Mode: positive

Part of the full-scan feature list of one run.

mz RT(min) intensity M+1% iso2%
660.580 17.49 7.4e1 65 -
591.511 17.49 5.0e1 - -
567.513 17.49 4.9e1 - -
1222.640 17.49 4.6e1 - -
839.379 17.49 4.5e1 - -
629.521 17.49 4.4e1 - -
642.545 17.49 4.4e1 - -
584.570 17.49 4.0e1 - -
759.318 17.49 3.2e1 - -
671.550 17.49 3.2e1 - -
726.633 17.49 2.4e1 - -
1069.353 17.49 2.4e1 - -
1001.386 17.50 5.2e1 - -
653.618 17.50 4.2e1 - -
541.504 17.50 2.4e1 - -
484.457 17.50 2.4e1 - -
102.091 17.50 1.9e1 - -
604.535 17.50 7.9e1 - -
674.595 17.50 6.4e1 - -
605.530 17.50 5.8e1 - -
805.400 17.50 4.0e1 - -
719.662 17.50 2.2e1 - -
470.434 17.50 1.5e1 - -
616.523 17.51 7.5e1 - -
633.558 17.51 5.9e1 - -
623.574 17.51 5.6e1 - -
643.538 17.51 4.1e1 - -
355.271 17.51 1.9e1 - -
588.497 17.52 5.3e1 - -
524.479 17.52 5.0e1 - -
682.578 17.52 4.9e1 - -
182.190 17.52 3.1e1 - -
555.516 17.52 2.3e1 - -
629.509 17.53 4.8e1 - -
730.637 17.53 4.6e1 - -
659.558 17.53 4.3e1 - -
665.602 17.53 3.8e1 - -
570.546 17.53 3.5e1 - -
669.567 17.53 3.2e1 - -
558.451 17.53 2.9e1 - -
